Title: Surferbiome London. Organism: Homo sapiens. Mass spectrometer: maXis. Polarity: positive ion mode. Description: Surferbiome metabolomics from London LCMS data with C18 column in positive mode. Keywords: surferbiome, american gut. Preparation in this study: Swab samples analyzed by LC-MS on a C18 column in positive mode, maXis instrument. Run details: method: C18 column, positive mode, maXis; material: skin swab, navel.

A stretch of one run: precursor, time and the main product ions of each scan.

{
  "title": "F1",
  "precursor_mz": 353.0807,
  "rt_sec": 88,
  "mz": [114.0934, 119.0381, 149.0591, 155.1049, 183.0992, 195.0613, 251.0940, 272.1005, 285.0859, 351.2205],
  "relInt": [94.0, 64.1, 100.0, 60.7, 95.7, 76.1, 59.0, 72.7, 59.0, 63.2]
}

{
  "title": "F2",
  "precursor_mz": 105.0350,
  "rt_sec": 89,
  "mz": [79.0536, 95.0520, 105.0345],
  "relInt": [8.1, 12.3, 100.0]
}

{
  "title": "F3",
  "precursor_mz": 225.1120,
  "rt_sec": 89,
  "mz": [109.1038, 121.1031, 178.0562, 182.9972, 185.0612, 206.0740, 207.1041, 213.0811, 218.0630, 225.1091],
  "relInt": [42.6, 52.5, 33.2, 30.5, 30.5, 31.8, 32.3, 34.1, 31.4, 100.0]
}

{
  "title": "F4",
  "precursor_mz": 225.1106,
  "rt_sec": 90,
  "mz": [123.0780, 125.0983, 127.1096, 143.0899, 153.0592, 189.1292, 192.0693, 209.1200, 209.1617, 225.1107],
  "relInt": [17.5, 19.1, 15.3, 15.7, 17.1, 26.7, 18.2, 23.8, 17.1, 100.0]
}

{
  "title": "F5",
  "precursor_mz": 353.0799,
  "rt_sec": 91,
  "mz": [114.0935, 145.0542, 164.0766, 171.1222, 183.0993, 223.0944, 257.0761, 267.1163, 298.0820, 353.0792],
  "relInt": [97.3, 68.5, 59.5, 60.4, 76.6, 88.3, 79.3, 60.4, 64.0, 100.0]
}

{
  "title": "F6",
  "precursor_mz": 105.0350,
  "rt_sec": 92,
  "mz": [88.0592, 95.0499, 105.0355],
  "relInt": [10.4, 13.6, 100.0]
}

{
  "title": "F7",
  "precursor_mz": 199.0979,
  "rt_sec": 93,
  "mz": [135.1173, 140.0489, 153.0926, 163.0784, 165.0934, 180.0832, 181.0910, 182.0867, 186.0918, 199.0988],
  "relInt": [35.2, 45.6, 39.3, 40.0, 34.4, 30.7, 51.1, 29.6, 31.5, 100.0]
}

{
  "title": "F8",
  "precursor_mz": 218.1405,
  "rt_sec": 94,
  "mz": [123.0827, 125.0620, 155.1067, 165.0950, 167.1083, 183.1042, 184.1071, 185.1156, 201.0789, 201.1144],
  "relInt": [7.0, 5.2, 7.8, 8.8, 5.8, 100.0, 10.8, 7.8, 8.4, 29.6]
}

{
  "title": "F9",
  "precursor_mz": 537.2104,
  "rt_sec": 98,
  "mz": [209.0493, 223.0845, 225.1116, 227.1137, 337.1063, 338.1083, 339.1190, 339.1493, 349.1945, 365.1432],
  "relInt": [7.2, 9.5, 30.4, 7.4, 100.0, 26.4, 8.9, 7.1, 6.9, 12.6]
}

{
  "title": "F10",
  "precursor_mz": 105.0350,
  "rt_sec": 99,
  "mz": [80.6468, 90.0194, 105.0356],
  "relInt": [7.2, 12.3, 100.0]
}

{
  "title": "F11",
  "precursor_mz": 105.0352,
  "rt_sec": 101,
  "mz": [78.0458, 105.0349],
  "relInt": [14.4, 100.0]
}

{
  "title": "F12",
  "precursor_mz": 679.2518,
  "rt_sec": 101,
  "mz": [195.0645, 225.0573, 303.3561, 321.1529, 337.1052, 338.1051, 338.1429, 365.1358, 366.1402, 380.0046],
  "relInt": [8.7, 9.8, 8.9, 8.9, 51.6, 13.6, 9.6, 100.0, 31.1, 10.1]
}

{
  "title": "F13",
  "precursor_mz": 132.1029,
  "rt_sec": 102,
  "mz": [86.0982, 87.1049, 87.8691, 87.9679, 95.0848, 97.0670, 113.0279, 113.0607, 115.0786, 132.1031],
  "relInt": [100.0, 24.8, 23.6, 27.6, 22.0, 30.3, 27.6, 44.1, 52.0, 79.5]
}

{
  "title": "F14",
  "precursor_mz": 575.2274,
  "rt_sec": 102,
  "mz": [206.1135, 233.0832, 261.1113, 262.1130, 263.0847, 317.1022, 337.1031, 338.1052, 365.1355, 366.1484],
  "relInt": [23.7, 26.0, 71.1, 21.7, 22.8, 21.1, 100.0, 30.3, 85.3, 23.4]
}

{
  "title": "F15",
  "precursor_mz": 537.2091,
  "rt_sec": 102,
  "mz": [142.0999, 223.0982, 225.1118, 226.1161, 291.0867, 310.1028, 337.1076, 337.1823, 338.1051, 339.1621],
  "relInt": [5.6, 20.7, 16.7, 6.7, 7.7, 5.8, 100.0, 5.7, 17.0, 5.9]
}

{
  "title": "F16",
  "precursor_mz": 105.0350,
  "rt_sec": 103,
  "mz": [79.0198, 87.0454, 97.9928, 105.0348],
  "relInt": [15.8, 13.9, 1.5, 100.0]
}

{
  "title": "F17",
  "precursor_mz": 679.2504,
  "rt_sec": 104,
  "mz": [221.0844, 243.1006, 289.8237, 337.1062, 338.1101, 361.1779, 365.1367, 366.1410, 393.1117, 411.0837],
  "relInt": [5.6, 6.5, 6.1, 46.2, 11.8, 7.0, 100.0, 24.2, 9.3, 7.0]
}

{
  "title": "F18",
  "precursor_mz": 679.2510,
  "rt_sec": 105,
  "mz": [282.9450, 285.0857, 291.0913, 317.0974, 337.1053, 338.1052, 365.1388, 366.1393, 366.1983, 424.1442],
  "relInt": [7.5, 7.8, 7.3, 7.8, 58.1, 12.4, 100.0, 19.8, 7.0, 8.1]
}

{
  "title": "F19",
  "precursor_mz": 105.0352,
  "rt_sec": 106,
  "mz": [84.9626, 105.0353],
  "relInt": [14.0, 100.0]
}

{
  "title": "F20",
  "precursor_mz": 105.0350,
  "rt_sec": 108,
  "mz": [95.0500, 102.0223, 105.0346],
  "relInt": [12.7, 17.9, 100.0]
}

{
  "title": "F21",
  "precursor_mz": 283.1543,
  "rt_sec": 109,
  "mz": [94.0738, 164.0586, 179.0031, 181.0685, 236.0247, 239.1456, 257.0728, 272.1101, 274.0613, 283.1519],
  "relInt": [26.3, 23.9, 32.1, 24.6, 25.2, 45.0, 35.8, 25.2, 23.5, 100.0]
}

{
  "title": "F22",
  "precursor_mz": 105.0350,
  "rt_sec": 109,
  "mz": [79.1507, 85.5167, 105.0344],
  "relInt": [4.7, 29.4, 100.0]
}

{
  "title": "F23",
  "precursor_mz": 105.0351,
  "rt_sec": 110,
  "mz": [81.8852, 105.0340],
  "relInt": [9.0, 100.0]
}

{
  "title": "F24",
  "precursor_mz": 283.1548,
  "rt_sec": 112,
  "mz": [89.0598, 95.0869, 108.0976, 138.0654, 184.0986, 221.0829, 225.0948, 260.1003, 265.2518, 283.1543],
  "relInt": [19.8, 19.3, 19.8, 18.3, 18.3, 18.8, 18.5, 18.5, 27.7, 100.0]
}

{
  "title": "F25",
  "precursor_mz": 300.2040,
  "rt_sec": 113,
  "mz": [123.0776, 133.0892, 137.0625, 181.0671, 205.9798, 227.0959, 239.1441, 281.0793, 283.1769, 284.1830],
  "relInt": [41.2, 63.3, 100.0, 41.8, 40.7, 47.5, 40.7, 44.1, 85.3, 59.9]
}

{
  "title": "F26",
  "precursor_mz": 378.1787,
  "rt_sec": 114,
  "mz": [97.0310, 134.9301, 145.0492, 149.0567, 152.1287, 181.0863, 182.0903, 199.0965, 223.0913, 278.0812],
  "relInt": [29.4, 19.9, 33.8, 30.2, 21.1, 79.0, 27.1, 100.0, 25.2, 19.9]
}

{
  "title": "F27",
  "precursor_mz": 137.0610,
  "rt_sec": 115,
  "mz": [91.0541, 93.0701, 101.9541, 109.0670, 119.0684, 122.0059, 122.0343, 123.9259, 137.0610],
  "relInt": [11.1, 9.5, 6.8, 6.1, 9.2, 9.7, 12.0, 6.2, 100.0]
}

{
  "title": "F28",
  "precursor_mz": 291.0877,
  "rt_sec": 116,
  "mz": [123.0452, 139.0405, 140.0444, 147.0456, 161.0597, 163.0388, 165.0564, 179.0696, 207.0644, 291.0881],
  "relInt": [38.8, 100.0, 11.1, 12.7, 5.8, 6.5, 21.1, 7.9, 18.9, 63.7]
}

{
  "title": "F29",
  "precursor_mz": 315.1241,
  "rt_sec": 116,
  "mz": [105.0352, 149.0612, 150.0636, 151.0638, 165.0863, 263.0982, 281.1018],
  "relInt": [11.3, 100.0, 11.0, 3.2, 2.4, 2.3, 2.4]
}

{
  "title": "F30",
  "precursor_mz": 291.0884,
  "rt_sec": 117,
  "mz": [123.0457, 139.0408, 140.0462, 147.0462, 151.0428, 161.0615, 165.0565, 179.0718, 207.0661, 291.0883],
  "relInt": [46.2, 100.0, 7.3, 11.9, 5.9, 5.8, 22.6, 6.0, 18.3, 72.8]
}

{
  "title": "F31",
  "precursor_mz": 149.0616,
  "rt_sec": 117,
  "mz": [79.0200, 104.9239, 105.0334, 106.0396, 117.0943, 118.0943, 123.0798, 131.0924, 131.1106, 149.0612],
  "relInt": [3.2, 3.9, 26.7, 3.0, 3.1, 2.8, 2.7, 2.5, 2.8, 100.0]
}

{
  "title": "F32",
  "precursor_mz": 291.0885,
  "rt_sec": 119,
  "mz": [123.0464, 139.0410, 147.0468, 151.0764, 165.0559, 179.0693, 207.0659, 273.1371, 274.0817, 291.0888],
  "relInt": [41.2, 100.0, 19.7, 9.5, 15.6, 12.6, 17.8, 11.1, 9.3, 54.0]
}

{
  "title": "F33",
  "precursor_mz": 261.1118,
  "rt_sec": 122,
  "mz": [99.0461, 173.1407, 187.0391, 200.1032, 207.1383, 213.0575, 225.1467, 227.0912, 227.1319, 261.1102],
  "relInt": [17.2, 16.1, 18.2, 16.5, 19.7, 17.0, 25.8, 18.0, 24.2, 100.0]
}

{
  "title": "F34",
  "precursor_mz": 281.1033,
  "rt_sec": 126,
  "mz": [153.0567, 178.0612, 185.0806, 201.0184, 235.0972, 259.0667, 263.0953, 265.1435, 268.0734, 281.1068],
  "relInt": [32.2, 31.3, 37.9, 31.6, 35.4, 46.3, 31.9, 28.3, 100.0, 43.9]
}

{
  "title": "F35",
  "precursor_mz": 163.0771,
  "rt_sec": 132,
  "mz": [91.0560, 93.1296, 105.0348, 106.0428, 107.0503, 116.0511, 144.0380, 152.0601, 153.0323, 163.0760],
  "relInt": [14.9, 14.7, 57.2, 14.4, 15.2, 13.4, 16.0, 14.4, 19.2, 100.0]
}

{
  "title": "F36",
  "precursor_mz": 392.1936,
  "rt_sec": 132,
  "mz": [152.0650, 163.0852, 167.0717, 185.0925, 213.1141, 233.0856, 300.1347, 313.1070, 316.1534, 375.1573],
  "relInt": [23.6, 38.8, 61.1, 23.6, 100.0, 29.6, 28.3, 28.3, 34.1, 40.5]
}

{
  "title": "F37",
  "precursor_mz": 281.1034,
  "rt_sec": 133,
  "mz": [159.0839, 185.0831, 191.0737, 221.0844, 223.0567, 259.0659, 263.0932, 265.1455, 268.0706, 281.1006],
  "relInt": [40.2, 60.8, 48.8, 50.2, 44.5, 42.5, 100.0, 75.1, 75.1, 82.7]
}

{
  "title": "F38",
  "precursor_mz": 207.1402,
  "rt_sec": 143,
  "mz": [95.0877, 119.0858, 144.0738, 149.0972, 163.1155, 171.1037, 174.0786, 179.1071, 189.1284, 207.1391],
  "relInt": [29.6, 45.9, 20.9, 48.5, 22.3, 23.5, 35.2, 22.6, 36.6, 100.0]
}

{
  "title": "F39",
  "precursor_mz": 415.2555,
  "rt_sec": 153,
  "mz": [89.0615, 99.0450, 133.0888, 137.0617, 177.1136, 216.1242, 233.0762, 327.2008, 345.1624, 415.2564],
  "relInt": [50.8, 26.3, 58.9, 26.9, 68.0, 26.5, 30.0, 24.9, 23.8, 100.0]
}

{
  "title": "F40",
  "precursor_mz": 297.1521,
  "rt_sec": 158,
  "mz": [99.0469, 114.0957, 131.0523, 133.0668, 149.1328, 199.0736, 200.0818, 211.0756, 279.1396, 295.1503],
  "relInt": [77.9, 58.7, 76.8, 100.0, 62.8, 89.5, 64.5, 65.7, 87.8, 90.2]
}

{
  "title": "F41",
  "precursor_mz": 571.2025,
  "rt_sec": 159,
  "mz": [181.0515, 182.0544, 199.0632, 211.0993, 311.1486, 325.0957, 337.1122, 343.1037, 344.1098, 365.1360],
  "relInt": [100.0, 13.6, 13.4, 7.1, 7.6, 8.0, 9.2, 18.4, 7.0, 8.5]
}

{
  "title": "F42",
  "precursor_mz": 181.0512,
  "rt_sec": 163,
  "mz": [105.0685, 108.0190, 117.0923, 121.1022, 123.0819, 125.0591, 142.0242, 163.1382, 165.0909, 181.0506],
  "relInt": [8.0, 6.1, 6.5, 8.5, 12.8, 11.1, 7.2, 9.3, 11.1, 100.0]
}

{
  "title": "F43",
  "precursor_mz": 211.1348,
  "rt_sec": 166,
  "mz": [105.0353, 121.0633, 125.0611, 135.0784, 149.0620, 150.0667, 165.1276, 193.0851, 193.1226, 211.1346],
  "relInt": [28.8, 4.6, 6.5, 4.8, 100.0, 7.4, 4.6, 7.1, 31.2, 39.9]
}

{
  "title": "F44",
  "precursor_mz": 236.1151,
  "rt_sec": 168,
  "mz": [109.0670, 125.0992, 159.0659, 163.0723, 173.0984, 173.1224, 201.1126, 218.1572, 223.1053, 236.1172],
  "relInt": [6.7, 6.9, 100.0, 6.7, 7.8, 7.0, 12.6, 7.1, 7.3, 20.8]
}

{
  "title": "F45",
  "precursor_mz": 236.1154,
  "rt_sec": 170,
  "mz": [99.0428, 148.0524, 159.0669, 160.0720, 201.0923, 214.0921, 219.0666, 219.1037, 225.0606, 236.1150],
  "relInt": [8.0, 6.3, 100.0, 11.0, 5.9, 5.2, 6.1, 12.6, 5.2, 11.1]
}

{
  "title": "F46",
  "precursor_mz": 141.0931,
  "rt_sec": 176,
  "mz": [85.0282, 90.9498, 95.0481, 95.0877, 96.0897, 97.0645, 98.0974, 98.9809, 123.0806, 141.0912],
  "relInt": [36.0, 25.5, 19.3, 42.2, 36.6, 18.9, 20.8, 20.5, 37.6, 100.0]
}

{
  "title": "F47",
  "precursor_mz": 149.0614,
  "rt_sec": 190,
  "mz": [79.0801, 103.0570, 105.0345, 107.0029, 108.8574, 113.0598, 115.0084, 131.0059, 131.0514, 149.0613],
  "relInt": [5.5, 3.9, 18.1, 3.6, 5.0, 4.2, 4.7, 3.3, 3.5, 100.0]
}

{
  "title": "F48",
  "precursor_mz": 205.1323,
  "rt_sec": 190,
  "mz": [105.0367, 109.0732, 154.0594, 165.1282, 171.1007, 173.0602, 187.1344, 189.1132, 195.0535, 205.1316],
  "relInt": [23.7, 18.4, 17.7, 22.4, 22.8, 17.5, 19.7, 22.4, 17.9, 100.0]
}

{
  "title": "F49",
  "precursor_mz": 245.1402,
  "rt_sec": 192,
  "mz": [119.0881, 121.1043, 139.1122, 163.1136, 179.0654, 208.1455, 209.1199, 211.1406, 227.1281, 245.1400],
  "relInt": [15.9, 18.4, 15.5, 20.3, 14.7, 13.0, 16.2, 17.4, 28.7, 100.0]
}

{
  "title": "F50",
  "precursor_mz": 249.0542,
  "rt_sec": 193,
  "mz": [105.0360, 121.0636, 133.1016, 190.0965, 198.9540, 216.0801, 230.1104, 231.1749, 232.1404, 249.0535],
  "relInt": [21.8, 21.5, 28.1, 21.5, 17.9, 21.8, 18.8, 20.0, 18.5, 100.0]
}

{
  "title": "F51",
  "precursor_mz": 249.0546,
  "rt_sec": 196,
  "mz": [127.0809, 131.0844, 151.1129, 159.0810, 173.0076, 191.1065, 207.0768, 230.0727, 237.1686, 249.0550],
  "relInt": [49.0, 56.2, 43.8, 62.7, 43.1, 56.2, 58.2, 49.0, 45.8, 100.0]
}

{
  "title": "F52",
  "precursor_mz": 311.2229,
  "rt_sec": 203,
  "mz": [95.0869, 127.0758, 167.1447, 175.1470, 265.1427, 275.2003, 293.1743, 293.2157, 295.1906, 309.1707],
  "relInt": [95.3, 100.0, 85.1, 44.9, 44.9, 50.0, 64.6, 66.4, 74.1, 48.5]
}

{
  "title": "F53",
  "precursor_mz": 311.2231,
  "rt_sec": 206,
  "mz": [97.0647, 99.0811, 107.0882, 127.0766, 141.0927, 165.0922, 167.1439, 209.1590, 275.2054, 309.1755],
  "relInt": [99.4, 91.2, 80.0, 66.5, 65.3, 64.1, 60.6, 100.0, 80.6, 92.4]
}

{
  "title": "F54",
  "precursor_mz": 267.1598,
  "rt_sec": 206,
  "mz": [101.0630, 105.0706, 135.0827, 167.1080, 221.1475, 231.1387, 249.1138, 249.1484, 250.1523, 267.1608],
  "relInt": [25.7, 24.4, 23.8, 23.2, 24.4, 22.9, 29.9, 41.9, 22.3, 100.0]
}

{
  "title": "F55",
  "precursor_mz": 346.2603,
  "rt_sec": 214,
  "mz": [125.0967, 147.1177, 161.0978, 173.1180, 211.1340, 225.1153, 232.1471, 309.1958, 311.2214, 346.2614],
  "relInt": [10.8, 14.5, 10.0, 24.0, 10.4, 11.0, 10.5, 10.4, 19.4, 100.0]
}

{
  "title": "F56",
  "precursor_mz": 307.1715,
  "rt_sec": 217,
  "mz": [107.0509, 127.1122, 131.0524, 173.0939, 233.1563, 245.1210, 287.1662, 291.1222, 291.1584, 307.1686],
  "relInt": [51.9, 44.6, 38.3, 47.5, 43.0, 34.5, 36.4, 42.4, 44.6, 100.0]
}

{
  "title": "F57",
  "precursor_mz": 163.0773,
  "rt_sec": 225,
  "mz": [79.0182, 105.0355, 115.0553, 117.0684, 119.0511, 128.9865, 139.9849, 145.0177, 145.0695, 163.0766],
  "relInt": [11.4, 48.8, 17.2, 12.8, 15.0, 13.6, 13.6, 20.4, 33.3, 100.0]
}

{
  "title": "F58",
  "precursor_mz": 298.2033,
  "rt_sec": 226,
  "mz": [109.0658, 111.0818, 125.0948, 147.1223, 183.1046, 245.1565, 265.1472, 279.1591, 280.1907, 298.2040],
  "relInt": [17.3, 19.0, 20.4, 17.6, 17.9, 19.2, 22.7, 21.8, 19.0, 100.0]
}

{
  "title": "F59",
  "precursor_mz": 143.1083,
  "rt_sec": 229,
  "mz": [79.0553, 97.0674, 97.1045, 101.0728, 102.0143, 102.9702, 107.0896, 125.1003, 126.1241, 143.1070],
  "relInt": [25.6, 41.1, 35.2, 25.6, 26.0, 24.7, 34.3, 44.3, 26.5, 100.0]
}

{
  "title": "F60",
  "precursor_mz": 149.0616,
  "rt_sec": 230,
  "mz": [90.8740, 95.0500, 105.0354, 105.9977, 106.0417, 119.0316, 122.0191, 131.0765, 139.9097, 149.0613],
  "relInt": [2.0, 1.6, 15.2, 2.4, 2.3, 2.0, 1.9, 2.4, 1.5, 100.0]
}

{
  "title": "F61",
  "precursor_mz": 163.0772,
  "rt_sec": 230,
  "mz": [91.0522, 105.0342, 106.0429, 115.9612, 123.0798, 145.0640, 145.0872, 145.1048, 163.0756],
  "relInt": [17.1, 100.0, 24.2, 12.1, 21.8, 30.2, 8.1, 32.9, 83.9]
}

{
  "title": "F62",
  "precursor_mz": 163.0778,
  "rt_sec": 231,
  "mz": [93.0376, 103.0551, 105.0344, 127.0726, 145.0586, 145.1041, 148.0595, 151.0740, 154.9986, 163.0768],
  "relInt": [24.6, 22.5, 62.9, 18.8, 19.2, 21.3, 21.7, 20.8, 20.4, 100.0]
}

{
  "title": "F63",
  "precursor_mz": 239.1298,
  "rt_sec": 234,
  "mz": [105.0351, 106.0377, 163.0778, 164.0811, 239.1276],
  "relInt": [25.9, 3.5, 100.0, 11.7, 3.4]
}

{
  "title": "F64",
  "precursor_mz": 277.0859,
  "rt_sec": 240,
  "mz": [91.0617, 105.0809, 133.0663, 137.1038, 151.0763, 165.1223, 259.1635, 264.8990, 275.1785, 277.0856],
  "relInt": [27.3, 19.9, 18.8, 21.1, 18.5, 19.9, 21.1, 19.9, 19.7, 100.0]
}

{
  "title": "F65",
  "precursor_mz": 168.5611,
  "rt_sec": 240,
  "mz": [105.0348, 106.0387, 109.0339, 115.0108, 130.9787, 141.0571, 148.0546, 151.0275, 157.0516, 166.0522],
  "relInt": [100.0, 33.2, 27.2, 26.7, 30.4, 33.2, 35.5, 59.9, 70.9, 46.1]
}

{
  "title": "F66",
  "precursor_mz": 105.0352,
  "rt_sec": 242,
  "mz": [81.0347, 98.8805, 105.0350],
  "relInt": [1.5, 2.8, 100.0]
}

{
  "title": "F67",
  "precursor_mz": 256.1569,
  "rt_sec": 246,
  "mz": [105.0355, 117.0928, 160.9924, 163.0778, 164.0797, 239.1303, 240.1331],
  "relInt": [23.2, 26.1, 2.7, 100.0, 13.8, 45.8, 7.0]
}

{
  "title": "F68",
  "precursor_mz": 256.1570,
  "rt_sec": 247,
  "mz": [105.0352, 117.0932, 163.0779, 164.0812, 239.1302, 240.1330],
  "relInt": [16.1, 20.3, 100.0, 10.0, 41.2, 4.7]
}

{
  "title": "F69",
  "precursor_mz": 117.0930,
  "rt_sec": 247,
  "mz": [91.0561],
  "relInt": [100.0]
}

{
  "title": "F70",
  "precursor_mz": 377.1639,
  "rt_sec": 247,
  "mz": [99.0449, 125.0990, 149.0990, 160.9929, 258.1040, 259.1055, 262.1189, 295.0845, 296.0954, 341.1974],
  "relInt": [12.1, 14.2, 11.9, 13.7, 100.0, 12.4, 12.4, 18.4, 12.1, 11.7]
}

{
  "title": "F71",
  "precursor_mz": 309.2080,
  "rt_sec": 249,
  "mz": [99.0464, 107.0864, 127.0771, 145.1053, 181.1231, 211.1304, 275.1961, 291.1974, 293.1775, 309.2087],
  "relInt": [62.0, 24.6, 28.3, 25.8, 28.5, 25.3, 27.6, 52.4, 31.3, 100.0]
}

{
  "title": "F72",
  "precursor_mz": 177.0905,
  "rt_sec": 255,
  "mz": [97.9932, 101.0950, 109.1025, 117.9563, 119.0535, 133.1077, 139.0108, 141.0974, 156.0661, 177.0888],
  "relInt": [32.1, 27.3, 20.1, 9.4, 30.8, 28.2, 25.2, 22.2, 25.2, 100.0]
}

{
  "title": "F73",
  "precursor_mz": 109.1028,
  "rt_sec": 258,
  "mz": [81.0741, 86.3349, 98.5118, 98.6237, 103.1922, 109.1033],
  "relInt": [15.3, 12.9, 14.1, 8.8, 9.0, 100.0]
}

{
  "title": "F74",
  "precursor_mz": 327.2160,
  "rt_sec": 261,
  "mz": [95.0864, 121.0700, 125.0966, 133.1010, 139.0777, 155.1071, 193.1221, 195.1001, 309.2077, 311.1848],
  "relInt": [87.4, 77.2, 62.9, 67.7, 97.6, 77.8, 86.8, 99.4, 95.8, 100.0]
}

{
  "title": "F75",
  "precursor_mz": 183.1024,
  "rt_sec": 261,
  "mz": [109.1025, 123.0818, 137.0974, 141.0934, 147.1462, 151.0711, 154.0962, 155.1058, 156.1396, 183.1009],
  "relInt": [25.0, 27.3, 38.6, 31.1, 26.9, 28.4, 27.7, 34.5, 35.6, 100.0]
}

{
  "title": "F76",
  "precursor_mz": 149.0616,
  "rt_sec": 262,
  "mz": [85.8866, 98.1072, 105.0346, 105.1296, 107.0892, 113.0618, 122.0630, 134.0540, 139.0714, 149.0616],
  "relInt": [4.6, 4.3, 28.4, 2.6, 4.9, 3.2, 5.2, 5.0, 2.5, 100.0]
}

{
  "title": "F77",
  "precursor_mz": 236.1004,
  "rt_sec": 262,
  "mz": [95.0480, 107.0892, 115.0787, 127.1149, 133.0386, 163.0768, 203.0260, 225.0960, 227.0579, 236.1021],
  "relInt": [36.3, 34.7, 40.5, 41.6, 37.4, 100.0, 41.6, 44.2, 62.1, 68.4]
}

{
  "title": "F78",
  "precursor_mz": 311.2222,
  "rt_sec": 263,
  "mz": [99.0469, 99.0817, 147.1199, 165.1275, 209.1220, 229.1630, 275.2034, 293.2093, 295.1915, 309.2186],
  "relInt": [50.8, 47.9, 46.6, 66.8, 53.8, 49.2, 45.8, 100.0, 60.9, 47.5]
}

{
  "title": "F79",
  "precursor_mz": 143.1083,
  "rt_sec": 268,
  "mz": [83.0858, 97.1037, 98.1053, 99.0012, 107.0832, 122.0192, 125.0615, 125.0961, 126.1063, 143.1093],
  "relInt": [13.8, 14.3, 12.4, 13.5, 14.3, 14.3, 17.1, 15.9, 12.9, 100.0]
}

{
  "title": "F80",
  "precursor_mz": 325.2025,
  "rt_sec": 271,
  "mz": [99.0824, 107.0853, 167.1119, 183.1009, 268.1378, 291.1969, 306.2109, 309.2142, 323.1841, 325.1982],
  "relInt": [56.3, 66.2, 72.2, 62.3, 57.6, 85.4, 58.9, 78.1, 100.0, 84.1]
}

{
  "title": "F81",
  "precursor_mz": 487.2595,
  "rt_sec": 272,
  "mz": [107.0858, 227.1326, 261.1101, 283.1544, 299.1512, 433.2553, 451.2651, 467.2615, 485.2908, 487.2579],
  "relInt": [99.0, 80.4, 82.0, 74.8, 89.2, 97.4, 100.0, 85.1, 76.8, 85.1]
}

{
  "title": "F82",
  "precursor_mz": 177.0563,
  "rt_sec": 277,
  "mz": [121.0304, 149.0249, 150.0273, 167.0346, 177.0552],
  "relInt": [3.0, 100.0, 13.3, 2.8, 17.2]
}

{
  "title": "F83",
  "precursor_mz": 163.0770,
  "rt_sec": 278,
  "mz": [97.9221, 103.0589, 105.0351, 106.0374, 107.0883, 115.0402, 129.0635, 152.0524, 152.0794, 163.0769],
  "relInt": [9.8, 9.4, 88.9, 13.5, 10.1, 8.7, 9.0, 12.2, 9.5, 100.0]
}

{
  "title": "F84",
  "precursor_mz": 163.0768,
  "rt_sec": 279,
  "mz": [89.0002, 105.0355, 106.0346, 138.0233, 138.1261, 144.1119, 150.0737, 152.0748, 161.0858, 163.0769],
  "relInt": [5.7, 52.8, 4.8, 4.6, 6.9, 7.7, 8.3, 7.8, 5.7, 100.0]
}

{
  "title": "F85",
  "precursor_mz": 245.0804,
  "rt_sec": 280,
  "mz": [99.0467, 121.1062, 123.0446, 163.1511, 170.1227, 209.1576, 213.1129, 226.1234, 241.1279, 245.0799],
  "relInt": [12.5, 12.9, 12.7, 16.6, 13.1, 12.9, 12.5, 26.9, 12.9, 100.0]
}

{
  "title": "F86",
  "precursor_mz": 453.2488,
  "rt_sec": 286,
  "mz": [109.1053, 139.1164, 175.1112, 177.0976, 183.1027, 233.0817, 267.1644, 437.2551, 451.2640, 453.2472],
  "relInt": [15.6, 18.5, 16.4, 17.1, 16.5, 19.0, 20.5, 20.0, 45.3, 100.0]
}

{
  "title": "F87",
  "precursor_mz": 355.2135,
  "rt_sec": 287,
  "mz": [97.1033, 107.0883, 121.1039, 127.0760, 149.0593, 167.1080, 189.1154, 234.1145, 338.2019, 353.1940],
  "relInt": [23.1, 45.3, 32.6, 21.6, 19.8, 100.0, 21.0, 17.7, 21.6, 23.7]
}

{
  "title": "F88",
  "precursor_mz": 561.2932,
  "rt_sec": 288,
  "mz": [213.1177, 227.1293, 245.1405, 305.1696, 373.1906, 397.2254, 415.2336, 529.2975, 543.2860, 559.3227],
  "relInt": [43.9, 100.0, 64.7, 41.3, 47.3, 42.8, 87.5, 46.0, 47.0, 64.2]
}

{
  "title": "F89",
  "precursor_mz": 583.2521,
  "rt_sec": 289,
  "mz": [183.1050, 195.0996, 269.1367, 335.1811, 335.2220, 337.1067, 338.1093, 339.1117, 581.2945, 581.3310],
  "relInt": [6.3, 4.8, 10.3, 5.8, 10.4, 100.0, 25.6, 9.1, 17.2, 5.1]
}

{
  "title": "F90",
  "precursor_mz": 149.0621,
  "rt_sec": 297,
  "mz": [76.9540, 81.9123, 95.0871, 105.0356, 106.0757, 122.1094, 129.1720, 149.0613],
  "relInt": [5.4, 3.9, 3.4, 18.9, 4.6, 3.2, 1.7, 100.0]
}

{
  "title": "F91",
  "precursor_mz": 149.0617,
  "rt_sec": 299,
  "mz": [77.8967, 104.1011, 105.0346, 106.0383, 109.1357, 117.0728, 122.0654, 122.0984, 149.0618],
  "relInt": [3.3, 2.8, 36.2, 7.0, 3.1, 3.9, 3.5, 2.6, 100.0]
}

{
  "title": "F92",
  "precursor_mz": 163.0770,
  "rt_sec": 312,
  "mz": [102.9723, 105.0350, 106.0357, 120.0574, 120.0792, 123.0467, 139.0504, 143.9950, 144.1119, 163.0767],
  "relInt": [12.4, 67.0, 24.8, 12.8, 9.9, 12.8, 16.3, 11.5, 11.0, 100.0]
}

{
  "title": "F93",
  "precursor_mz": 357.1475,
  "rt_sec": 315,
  "mz": [125.0699, 163.0402, 173.0922, 179.0289, 201.0538, 315.1181, 321.1810, 322.1286, 355.1545, 357.1451],
  "relInt": [34.0, 100.0, 28.6, 51.0, 26.6, 29.7, 30.5, 32.1, 48.7, 72.2]
}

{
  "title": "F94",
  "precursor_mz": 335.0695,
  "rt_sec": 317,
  "mz": [95.0459, 125.0362, 127.0219, 148.9957, 149.9975, 169.0496, 226.0483, 301.0863, 316.9937, 335.0693],
  "relInt": [8.9, 14.4, 9.1, 16.7, 22.7, 8.2, 8.7, 9.1, 10.7, 100.0]
}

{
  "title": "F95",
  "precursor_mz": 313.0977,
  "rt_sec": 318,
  "mz": [95.0423, 104.9877, 125.0391, 148.9953, 179.0620, 249.1101, 277.0922, 279.1055, 295.0950, 296.0984],
  "relInt": [7.4, 14.7, 9.7, 100.0, 9.5, 7.5, 16.5, 10.5, 67.5, 15.5]
}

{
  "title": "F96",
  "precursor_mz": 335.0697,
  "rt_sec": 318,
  "mz": [90.0016, 148.9948, 149.9978, 177.0599, 199.0412, 263.9978, 302.0755, 308.0912, 333.0544, 335.0697],
  "relInt": [10.6, 14.4, 23.4, 8.2, 11.0, 8.9, 9.4, 8.2, 9.7, 100.0]
}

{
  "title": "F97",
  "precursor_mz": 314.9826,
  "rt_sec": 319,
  "mz": [97.0581, 104.9882, 105.9911, 148.9945, 149.9970, 277.0933, 279.1084, 281.0879, 295.0938, 296.0977],
  "relInt": [4.3, 13.2, 4.7, 100.0, 17.5, 4.8, 6.4, 4.3, 21.7, 12.7]
}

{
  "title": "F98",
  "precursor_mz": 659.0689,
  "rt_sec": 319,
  "mz": [117.0391, 171.0243, 189.0283, 227.0284, 397.0470, 415.0448, 453.0458, 471.0493, 623.0615, 624.0581],
  "relInt": [71.0, 46.5, 51.7, 100.0, 61.3, 84.5, 87.0, 60.9, 55.5, 41.6]
}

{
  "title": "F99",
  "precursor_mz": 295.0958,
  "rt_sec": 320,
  "mz": [99.0375, 127.0567, 135.0583, 161.0593, 179.0628, 189.0270, 261.1035, 277.0937, 279.1086, 295.0958],
  "relInt": [29.6, 20.5, 24.9, 22.7, 24.1, 20.1, 28.6, 100.0, 74.0, 73.7]
}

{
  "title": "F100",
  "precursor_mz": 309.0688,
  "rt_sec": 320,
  "mz": [95.0074, 99.0381, 175.0348, 179.0275, 193.0378, 245.0871, 273.0621, 291.0659, 293.0842, 309.0667],
  "relInt": [25.7, 43.7, 35.0, 47.6, 65.2, 31.4, 39.3, 100.0, 34.8, 59.0]
}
